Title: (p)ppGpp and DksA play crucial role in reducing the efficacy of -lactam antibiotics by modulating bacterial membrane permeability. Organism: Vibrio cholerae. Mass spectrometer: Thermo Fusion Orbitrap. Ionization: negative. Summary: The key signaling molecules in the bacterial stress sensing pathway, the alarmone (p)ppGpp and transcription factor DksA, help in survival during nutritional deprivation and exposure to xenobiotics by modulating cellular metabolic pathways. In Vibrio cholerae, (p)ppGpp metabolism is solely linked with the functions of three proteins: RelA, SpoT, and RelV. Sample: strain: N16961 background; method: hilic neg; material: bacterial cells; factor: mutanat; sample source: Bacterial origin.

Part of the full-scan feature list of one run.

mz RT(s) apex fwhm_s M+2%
316.188 171 6.1e4 9 -
541.190 171 5.6e4 9 -
436.932 171 2.2e4 9 -
481.914 171 2.1e4 11 -
555.847 171 2.0e4 11 -
645.754 171 1.9e4 11 -
434.935 171 1.8e4 11 -
274.149 171 1.7e4 7 -
112.988 171 1.2e4 35 -
721.683 171 1.2e4 9 -
557.844 171 9.5e3 7 -
225.098 171 8.7e3 18 -
352.165 171 7.8e3 7 -
703.712 171 6.9e3 7 -
437.143 171 4.9e3 7 -
497.888 173 5.8e4 11 -
358.055 173 5.7e4 9 -
332.052 173 5.6e4 11 -
372.070 173 5.0e4 11 -
495.891 173 4.8e4 11 -
571.821 173 3.7e4 11 -
384.003 173 3.2e4 11 -
661.083 173 3.1e4 7 -
153.868 173 2.8e4 16 -
499.886 173 2.8e4 11 -
405.985 173 2.8e4 12 -
130.051 173 2.5e4 11 -
386.000 173 2.4e4 11 -
425.953 173 2.3e4 9 -
573.818 173 2.1e4 11 -
375.045 173 2.1e4 9 -
479.917 173 2.0e4 11 -
569.824 173 2.0e4 9 -
407.982 173 1.9e4 9 -
647.751 173 1.8e4 9 -
334.049 173 1.8e4 7 -
356.017 173 1.5e4 9 -
354.020 173 1.4e4 12 -
356.097 173 1.3e4 7 -
483.911 173 1.3e4 7 -
719.686 173 1.2e4 7 -
282.252 173 1.1e4 60 -
629.779 173 1.1e4 9 -
631.777 173 1.1e4 7 -
553.850 173 1.1e4 9 -
401.241 173 1.1e4 11 -
448.977 173 9.5e3 7 -
408.115 173 6.3e3 7 -
723.681 173 5.7e3 7 -
202.072 175 3.5e4 7 -
224.068 175 3.3e4 7 -
393.191 175 2.9e4 5 -
326.209 175 1.6e4 14 -
225.186 175 1.1e4 65 -
359.071 175 8.9e3 7 -
705.710 175 7.5e3 9 -
298.752 175 6.8e3 14 -
420.251 175 6.2e3 12 -
135.921 177 3.0e4 30 -
155.002 177 2.8e4 16 -
165.077 177 2.8e4 23 -
482.559 177 2.3e4 21 -
133.014 177 2.1e4 18 -
209.067 177 2.0e4 23 -
390.204 177 1.9e4 11 -
103.004 177 1.9e4 30 -
556.492 177 1.3e4 5 -
320.717 177 1.2e4 19 -
554.495 177 1.1e4 19 -
137.918 177 1.1e4 28 -
199.134 177 9.5e3 106 -
478.565 177 8.9e3 18 -
614.451 177 8.2e3 18 -
113.061 177 7.6e3 94 -
632.422 177 6.9e3 19 -
201.802 177 6.9e3 12 -
361.713 177 6.0e3 12 -
159.005 177 5.7e3 9 -
169.087 177 5.4e3 32 -
281.099 179 5.5e4 7 -
88.040 179 5.1e4 9 -
292.036 179 5.1e4 7 -
336.158 179 3.8e4 5 -
99.009 179 3.6e4 9 -
387.225 179 2.3e4 11 -
201.113 179 1.1e4 11 -
162.940 179 6.5e3 14 -
452.141 180 3.9e4 9 -
197.009 180 3.2e4 9 -
188.093 180 3.1e4 7 -
144.030 180 3.0e4 9 -
362.172 180 2.6e4 7 -
372.106 180 1.4e4 7 -
397.246 180 1.3e4 7 -
236.057 180 9.6e3 7 -
126.017 180 8.4e3 41 -
155.071 180 5.7e3 37 -
649.713 182 3.2e4 7 -
161.045 182 3.0e4 12 -
232.083 182 3.0e4 9 -
261.125 182 2.9e4 7 -
272.162 182 2.5e4 14 -
176.056 182 2.3e4 7 -
458.262 182 2.2e4 9 -
393.178 182 1.8e4 7 -
414.236 182 1.7e4 9 -
163.061 182 1.5e4 14 -
328.045 182 1.4e4 7 -
455.234 182 8.0e3 7 -
113.035 182 7.2e3 11 -
200.056 184 5.4e4 9 -
227.140 184 5.3e4 9 -
229.083 184 4.9e4 7 -
318.167 184 4.9e4 7 -
203.965 184 4.8e4 7 -
164.012 184 4.6e4 7 -
422.157 184 4.4e4 7 -
201.124 184 4.4e4 11 -
187.109 184 4.4e4 9 -
185.994 184 3.8e4 7 -
329.183 184 3.8e4 7 -
229.119 184 3.6e4 9 -
298.177 184 3.6e4 9 -
171.066 184 3.4e4 11 -
154.965 184 3.0e4 7 -
257.079 184 2.8e4 7 -
141.924 184 2.7e4 119 -
312.193 184 2.6e4 7 -
199.072 184 2.5e4 7 -
228.205 184 2.5e4 197 -
328.188 184 2.4e4 7 -
257.151 184 2.4e4 7 -
165.023 184 2.4e4 9 -
199.969 184 2.1e4 9 -
310.118 184 1.9e4 7 -
292.130 184 1.7e4 5 -
352.021 184 1.7e4 7 -
250.973 184 1.6e4 11 -
189.040 184 1.3e4 16 -
454.267 184 1.3e4 7 -
143.035 184 1.2e4 11 -
127.076 184 1.2e4 12 -
423.261 184 1.2e4 9 -
156.067 184 1.1e4 32 -
191.056 184 9.1e3 11 -
223.082 184 6.6e3 23 -
96.970 186 6.0e4 12 -
157.123 186 4.8e4 197 -
359.194 186 4.4e4 9 -
313.079 186 3.9e4 7 -
357.001 186 3.8e4 5 -
199.170 186 3.4e4 172 -
457.267 186 2.7e4 5 -
203.104 186 2.6e4 7 -
304.152 186 2.6e4 7 -
98.967 186 2.5e4 11 -
221.046 186 2.4e4 7 -
345.178 186 2.2e4 7 -
205.160 186 2.2e4 119 -
392.183 186 1.8e4 9 -
166.051 186 1.6e4 124 -
151.026 186 1.6e4 7 -
294.123 186 1.2e4 9 -
297.244 186 1.0e4 138 -
173.045 186 9.1e3 14 -
248.174 186 8.6e3 158 -
158.912 186 7.7e3 51 -
178.952 186 7.5e3 7 -
95.025 186 7.0e3 27 -
380.889 186 6.6e3 108 -
157.014 186 6.5e3 11 -
160.911 186 5.7e3 41 -
281.249 187 4.9e4 204 -
332.162 187 3.9e4 9 -
129.092 187 2.9e4 176 -
241.217 187 2.6e4 165 -
359.125 187 2.5e4 9 -
242.985 187 2.5e4 117 -
400.220 187 2.5e4 9 -
411.108 187 1.9e4 27 -
87.045 187 1.5e4 147 -
269.249 187 1.4e4 170 -
99.926 187 1.3e4 30 -
207.051 187 1.3e4 12 -
375.131 187 1.3e4 21 -
213.186 187 8.6e3 165 -
293.066 187 8.2e3 23 -
185.155 187 8.1e3 199 -
413.105 187 7.2e3 16 -
207.139 187 6.7e3 11 -
348.925 187 6.3e3 99 -
226.083 187 5.7e3 23 -
452.913 189 4.9e4 28 -
450.915 189 4.1e4 42 -
488.871 189 3.7e4 44 -
454.910 189 1.9e4 30 -
492.866 189 1.7e4 30 -
566.798 189 1.3e4 21 -
526.845 189 1.2e4 16 -
436.939 189 9.7e3 30 -
640.731 189 8.2e3 7 -
441.958 189 6.8e3 42 -
546.830 189 6.0e3 12 -
622.760 189 5.5e3 11 -
416.936 191 5.7e4 44 -
398.965 191 2.6e4 42 -
445.121 191 1.6e4 16 -
868.860 191 1.2e4 32 -
256.059 191 1.1e4 14 -
794.927 191 1.0e4 23 -
740.979 191 9.9e3 21 -
542.174 191 9.8e3 9 -
434.942 191 9.3e3 25 -
870.857 191 8.6e3 28 -
705.019 191 8.1e3 35 -
223.049 191 6.0e3 11 -
476.892 191 5.9e3 41 -
108.021 191 5.8e3 37 -
757.955 191 5.3e3 19 -
183.103 191 5.2e3 35 -
378.980 193 4.9e4 44 26
718.997 193 2.8e4 37 -
667.046 193 1.5e4 35 -
418.933 193 1.5e4 42 -
646.068 193 1.3e4 35 -
722.991 193 1.3e4 26 -
373.100 193 1.1e4 12 -
267.130 193 9.9e3 7 -
423.091 193 9.0e3 25 -
136.034 193 8.0e3 32 -
759.952 193 6.7e3 23 -
390.294 193 5.4e3 18 -
647.061 195 4.2e4 35 -
306.045 195 1.0e4 35 -
669.043 195 8.7e3 35 -
145.062 195 7.5e3 9 -
989.075 195 6.6e3 26 -
453.916 195 5.7e3 21 -
169.062 196 1.4e4 14 -
472.897 196 1.2e4 25 -
455.153 196 1.2e4 12 -
267.120 196 9.3e3 32 -
385.009 196 5.4e3 35 -
720.994 198 2.9e4 39 -
758.949 198 2.1e4 37 -
593.113 198 1.9e4 35 -
687.014 198 1.3e4 35 -
268.236 198 1.2e4 34 -
953.100 198 1.1e4 32 -
224.068 198 7.3e3 9 -
719.999 198 7.2e3 23 -
286.177 198 6.9e3 7 -
300.182 198 6.8e3 11 -
792.929 198 5.9e3 23 -
141.056 198 5.6e3 34 -
720.975 200 2.5e4 37 -
756.952 200 1.9e4 37 -
686.020 200 1.3e4 35 -
648.047 200 1.2e4 35 -
301.152 200 9.3e3 12 -
796.905 200 8.7e3 32 -
433.038 200 8.4e3 37 -
633.066 200 8.2e3 34 -
500.898 200 8.2e3 35 -
952.103 200 8.0e3 28 -
498.900 200 7.3e3 37 -
406.949 200 6.1e3 23 -
778.934 200 5.5e3 21 -
199.038 202 2.0e4 7 -
327.029 202 1.9e4 39 -
169.877 202 7.0e3 25 -
187.010 202 5.0e3 14 -
256.077 203 4.3e4 9 -
611.084 203 3.2e4 35 -
267.127 203 2.5e4 11 -
88.040 203 2.4e4 11 -
400.962 203 1.9e4 41 -
281.099 203 1.8e4 7 -
267.024 203 1.7e4 18 -
269.074 203 1.7e4 37 -
267.114 203 1.6e4 18 -
760.947 203 9.4e3 37 -
866.861 203 5.7e3 34 -
508.929 203 5.6e3 32 -
917.122 203 5.4e3 26 -
201.802 203 5.4e3 16 -
227.005 203 5.3e3 21 -
935.127 203 5.1e3 30 -
434.996 205 1.3e4 35 -
428.142 205 1.3e4 7 -
240.065 205 9.3e3 7 -
345.001 205 8.4e3 34 -
185.057 205 7.6e3 11 -
491.872 205 4.7e3 23 -
357.215 207 5.2e4 11 -
349.077 207 4.6e4 37 -
200.056 207 1.7e4 18 -
393.191 207 1.3e4 7 -
267.028 207 1.2e4 26 -
742.976 207 9.9e3 34 -
358.199 207 9.8e3 14 -
522.945 207 8.7e3 39 -
316.188 207 8.3e3 9 -
710.039 207 7.7e3 34 -
408.994 207 7.4e3 35 -
213.985 207 7.0e3 12 -
721.996 207 6.9e3 34 -
558.140 207 6.7e3 25 -
861.194 207 6.7e3 28 -
703.022 207 6.2e3 34 -
108.021 207 6.2e3 30 -
257.240 207 5.9e3 12 -
683.020 209 5.6e4 35 85
342.009 209 3.7e4 41 -
304.048 209 2.9e4 39 -
631.069 209 2.7e4 37 -
267.019 209 2.5e4 25 -
368.025 209 1.8e4 42 -
878.171 209 1.5e4 34 -
173.057 209 1.5e4 14 -
575.108 209 1.5e4 35 -
426.965 209 1.4e4 37 -
705.002 209 1.2e4 35 -
915.122 209 1.1e4 30 -
612.088 209 9.4e3 32 -
706.999 209 9.1e3 34 -
649.058 209 8.9e3 34 -
307.051 209 7.7e3 34 -
532.974 209 7.7e3 32 -
724.971 209 7.0e3 34 -
880.169 209 6.6e3 18 -
913.145 209 6.4e3 26 -
408.947 209 5.5e3 21 -
987.077 209 5.2e3 28 -
267.329 209 5.2e3 25 -
798.903 209 5.1e3 18 -
367.049 210 2.0e4 37 -
323.089 210 1.0e4 16 -
377.986 210 9.4e3 41 -
832.883 210 7.0e3 28 -
267.129 212 2.1e4 18 -
421.077 212 1.8e4 7 -
347.000 212 1.0e4 37 -
794.908 212 7.9e3 32 -
197.009 212 6.3e3 25 -
352.051 212 6.2e3 35 -
111.009 212 5.4e3 19 -
267.125 214 2.9e4 19 -
438.983 214 2.0e4 41 -
841.191 214 1.9e4 23 -
951.101 214 1.5e4 34 -
839.212 214 1.3e4 32 -
671.087 214 1.2e4 30 -
440.981 214 9.8e3 39 -
648.063 214 9.8e3 34 -
423.009 214 7.9e3 37 -
327.115 214 6.6e3 51 -
733.002 214 5.7e3 16 -
303.115 214 4.7e3 18 -
647.043 216 5.5e4 35 -
335.061 216 3.5e4 37 -
127.040 216 2.9e4 21 -
803.236 216 2.7e4 28 -
449.012 216 2.6e4 35 -
649.040 216 2.5e4 34 -
722.973 216 2.1e4 37 -
879.167 216 1.8e4 32 -
657.072 216 1.5e4 34 -
463.028 216 1.5e4 39 -
456.079 216 1.3e4 16 -
348.998 216 1.0e4 32 -
595.110 216 9.1e3 35 -
731.004 216 7.9e3 30 -
641.098 216 6.7e3 26 -
447.054 216 4.7e3 18 -
877.168 217 4.2e4 32 -
557.136 217 2.5e4 32 -
610.091 217 2.1e4 34 -
265.919 217 1.2e4 34 -
598.150 217 1.1e4 32 -
879.145 217 8.8e3 18 -
350.080 217 7.2e3 32 -
300.193 217 6.7e3 14 -
636.106 217 6.3e3 30 -
265.058 217 6.1e3 39 -
745.020 217 6.0e3 23 -
334.017 217 5.1e3 11 -
325.032 219 6.1e4 41 -
362.084 219 3.8e4 37 -
424.968 219 2.7e4 39 -
352.038 219 2.2e4 37 -
353.033 219 1.4e4 37 -
418.123 219 1.3e4 12 -
721.979 219 7.6e3 32 -
282.085 219 7.1e3 32 -
187.098 221 3.9e4 16 -
265.915 221 1.6e4 32 -
268.240 221 1.6e4 25 -
492.056 221 7.2e3 14 -
302.172 223 1.1e4 27 -
